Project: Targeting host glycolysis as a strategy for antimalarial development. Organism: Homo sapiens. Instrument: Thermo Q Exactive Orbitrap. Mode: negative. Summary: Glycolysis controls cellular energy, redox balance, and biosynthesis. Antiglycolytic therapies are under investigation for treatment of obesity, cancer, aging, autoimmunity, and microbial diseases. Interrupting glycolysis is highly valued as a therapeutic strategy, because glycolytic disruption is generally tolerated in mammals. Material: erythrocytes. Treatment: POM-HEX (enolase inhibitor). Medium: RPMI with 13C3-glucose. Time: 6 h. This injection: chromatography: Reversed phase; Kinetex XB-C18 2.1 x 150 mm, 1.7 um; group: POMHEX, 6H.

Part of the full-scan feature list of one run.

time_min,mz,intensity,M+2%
0.05,83.023,1.1e6,-
0.08,119.008,9.1e3,-
0.09,68.012,1.4e6,-
0.09,83.023,1.2e6,-
0.09,85.003,8.2e5,-
0.09,91.028,1.0e5,-
0.10,98.023,6.7e5,-
0.10,92.024,2.4e5,-
0.10,74.023,2.4e5,-
0.22,85.003,7.7e5,-
0.22,91.028,1.0e5,-
0.25,145.050,8.7e3,-
0.26,239.103,9.1e3,-
0.29,74.023,2.4e5,-
0.30,60.015,1.4e6,-
0.30,237.973,1.3e4,-
0.33,60.016,4.5e4,-
0.33,168.076,8.7e3,-
0.34,68.012,1.2e6,-
0.37,60.015,1.3e6,-
0.37,85.003,7.8e5,-
0.37,136.050,9.7e4,-
0.38,83.023,1.2e6,-
0.38,75.007,7.2e5,-
0.38,72.991,4.1e5,-
0.38,74.023,2.2e5,-
0.38,91.028,9.6e4,-
0.44,68.012,1.4e6,-
0.46,60.016,1.3e6,-
0.46,68.011,1.1e4,-
0.48,98.023,6.9e5,-
0.48,92.024,2.3e5,-
0.48,115.075,1.3e5,-
0.50,89.023,5.2e5,-
0.52,72.991,4.4e5,-
0.52,137.045,1.5e4,-
0.53,116.042,8.8e3,-
0.54,96.031,9.0e3,-
0.56,60.015,1.5e6,-
0.56,68.012,1.5e6,-
0.56,83.023,1.2e6,-
0.56,116.927,1.1e6,-
0.56,85.003,8.3e5,-
0.56,75.007,7.5e5,-
0.56,91.028,9.6e4,-
0.56,136.050,8.6e4,-
0.56,143.020,9.2e3,-
0.56,219.006,9.2e3,-
0.57,74.023,2.4e5,-
0.57,96.007,1.8e5,-
0.61,68.012,1.2e6,-
0.64,68.012,1.3e6,-
0.64,72.991,3.9e5,-
0.64,92.024,2.3e5,-
0.64,91.028,9.2e4,-
0.65,85.003,7.5e5,-
0.65,75.007,7.1e5,-
0.65,74.023,2.1e5,-
0.68,60.016,1.2e6,-
0.68,83.023,9.9e5,-
0.70,68.012,1.2e6,-
0.70,75.007,6.9e5,-
0.70,91.028,8.3e4,-
0.71,83.023,1.1e6,-
0.71,72.991,3.9e5,-
0.71,116.049,1.2e4,-
0.73,203.081,2.8e5,-
0.74,207.105,9.5e3,-
0.74,190.985,8.7e3,-
0.75,200.173,9.7e3,-
0.75,170.027,9.3e3,-
0.77,68.012,1.4e6,-
0.77,83.023,1.1e6,-
0.77,85.003,7.5e5,-
0.77,98.023,6.5e5,-
0.77,72.991,4.1e5,-
0.77,74.023,2.3e5,-
0.77,91.028,9.6e4,-
0.77,240.081,9.5e3,-
0.77,285.084,8.8e3,-
0.78,60.015,1.7e6,-
0.78,237.974,8.9e3,-
0.81,269.248,9.4e3,-
0.82,89.023,6.6e5,-
0.82,109.039,2.9e5,-
0.82,136.050,8.7e4,-
0.82,134.895,9.4e3,-
0.82,219.175,8.9e3,-
0.83,68.012,1.4e6,-
0.83,116.927,1.2e6,-
0.83,83.023,1.2e6,-
0.83,115.075,1.4e5,-
0.83,208.061,9.7e3,-
0.83,129.065,8.9e3,-
0.89,68.012,1.4e6,-
0.95,60.018,2.7e4,-
0.96,83.023,1.1e6,-
0.96,74.023,2.4e5,-
0.96,106.039,1.8e5,-
0.96,91.028,8.8e4,-
0.98,75.007,7.4e5,-
0.98,98.023,6.5e5,-
0.98,96.007,1.7e5,-
0.98,96.968,1.6e5,-
0.98,97.039,1.5e5,-
0.98,136.050,8.7e4,-
1.03,239.103,9.6e3,-
1.04,115.075,1.1e5,-
1.08,60.016,1.5e6,-
1.08,68.012,1.3e6,-
1.08,611.143,3.7e5,9
1.08,305.068,3.2e5,-
1.08,96.007,1.6e5,-
1.08,354.061,1.2e5,-
1.08,138.018,6.2e4,-
1.08,338.066,5.3e4,-
1.08,633.126,3.0e4,-
1.09,211.928,7.1e4,-
1.09,168.026,5.9e4,-
1.11,134.893,7.7e6,-
1.11,136.890,2.5e6,-
1.11,135.893,8.4e5,-
1.11,197.807,7.8e5,-
1.11,132.899,4.0e5,-
1.11,425.080,2.8e5,-
1.11,137.890,2.6e5,-
1.11,133.013,2.4e5,-
1.11,259.022,2.3e5,-
1.11,203.066,1.4e5,-
1.11,262.032,1.3e5,-
1.11,102.054,1.2e5,-
1.11,250.092,7.7e4,-
1.11,261.038,7.3e4,-
1.11,322.071,1.6e4,-
1.12,132.029,6.0e6,-
1.12,195.050,5.7e6,-
1.12,146.044,4.8e6,-
1.12,163.839,9.6e5,-
1.12,165.836,9.3e5,-
1.12,191.055,7.4e5,-
1.12,165.039,6.4e5,-
1.12,162.841,4.6e5,-
1.12,164.838,3.9e5,-
1.12,167.833,3.3e5,-
1.12,290.088,3.2e5,-
1.12,105.018,2.3e5,-
1.12,204.003,1.9e5,-
1.12,99.924,1.4e5,-
1.12,147.028,1.3e5,-
1.12,115.002,1.2e5,-
1.12,171.005,9.1e4,-
1.12,317.146,8.5e4,-
1.12,193.034,7.9e4,-
1.12,272.088,6.7e4,-
1.12,171.040,5.8e4,-
1.12,108.028,4.2e4,-
1.12,219.061,3.8e4,-
1.12,233.077,3.5e4,-
1.12,280.949,3.3e4,-
1.12,242.078,2.4e4,-
1.13,92.926,1.3e7,-
1.13,150.885,8.7e5,-
1.13,152.882,8.7e5,-
1.13,131.045,5.1e5,-
1.13,104.034,3.8e5,-
1.13,154.927,2.5e5,-
1.13,189.988,2.3e5,-
1.13,191.985,7.3e4,-
1.14,94.923,8.7e6,-
1.14,96.920,1.4e6,-
1.14,300.748,1.0e6,-
1.14,284.774,1.0e6,-
1.14,302.745,7.2e5,-
1.14,286.771,7.1e5,-
1.14,282.777,6.3e5,-
1.14,316.722,5.6e5,-
1.14,226.815,5.6e5,-
1.14,298.751,5.4e5,-
1.14,166.859,4.5e5,-
1.14,224.818,4.1e5,-
1.14,168.856,4.1e5,-
1.14,184.830,2.1e5,-
1.14,182.833,1.8e5,-
1.14,189.004,8.6e4,-
1.14,161.011,5.0e4,-
1.15,89.023,1.9e7,3
1.15,108.900,5.2e6,-
1.15,110.897,3.4e6,-
1.15,102.955,3.2e6,-
1.15,146.982,2.0e6,-
1.15,112.984,1.3e6,-
1.15,118.929,1.0e6,-
1.15,104.952,1.0e6,-
1.15,157.010,1.0e6,-
1.15,201.037,6.6e5,-
1.15,148.979,6.3e5,-
1.15,162.956,5.2e5,-
1.15,112.894,4.6e5,-
1.15,203.019,4.3e5,-
1.15,149.992,4.2e5,-
